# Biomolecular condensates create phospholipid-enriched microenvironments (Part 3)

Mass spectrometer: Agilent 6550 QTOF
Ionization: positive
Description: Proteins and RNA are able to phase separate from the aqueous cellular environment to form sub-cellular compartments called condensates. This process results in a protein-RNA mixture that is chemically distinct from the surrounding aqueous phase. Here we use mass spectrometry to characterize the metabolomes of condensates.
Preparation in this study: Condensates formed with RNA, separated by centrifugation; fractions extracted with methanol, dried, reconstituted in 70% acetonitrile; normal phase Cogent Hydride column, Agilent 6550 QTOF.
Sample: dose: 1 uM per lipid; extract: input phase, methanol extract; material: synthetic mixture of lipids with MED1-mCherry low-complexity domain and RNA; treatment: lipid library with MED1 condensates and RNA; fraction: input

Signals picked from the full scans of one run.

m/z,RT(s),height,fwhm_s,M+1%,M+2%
674.463,544,2.6e4,65,48,-
224.128,544,2.4e4,85,-,-
267.124,544,1.5e4,69,-,-
703.022,544,1.4e4,13,51,89
188.075,544,1.2e4,30,-,-
261.242,544,1.1e4,45,-,-
707.018,544,9.4e3,7,-,-
358.222,544,8.0e3,9,-,-
265.215,544,7.4e3,27,-,-
134.080,544,7.4e3,5,-,-
287.192,544,6.4e3,15,-,-
306.205,544,6.4e3,16,-,-
177.060,544,5.1e3,10,-,-
370.333,545,6.5e3,26,-,-
318.227,545,4.9e3,15,-,-
934.640,545,4.9e3,18,-,-
100.076,545,4.6e3,13,-,-
346.332,546,1.3e4,13,-,-
194.116,546,8.0e3,36,-,-
111.043,546,7.6e3,7,-,-
369.306,546,7.4e3,31,-,-
643.105,546,6.5e3,10,-,-
360.274,546,5.0e3,7,-,-
641.109,547,1.2e4,15,-,-
258.243,547,8.3e3,12,-,-
372.245,547,7.8e3,26,-,-
245.184,547,6.0e3,11,-,-
268.163,547,6.0e3,12,-,-
231.164,547,5.6e3,7,-,-
61.039,547,4.8e3,10,-,-
392.288,547,4.5e3,5,-,-
201.149,547,4.4e3,12,-,-
353.012,548,3.2e4,12,-,-
399.107,548,2.2e4,34,23,-
220.170,548,2.0e4,92,-,-
701.022,548,1.7e4,12,49,-
358.216,548,1.2e4,8,-,-
523.024,548,7.4e3,5,-,-
347.332,548,6.0e3,12,-,-
242.218,548,5.4e3,28,-,-
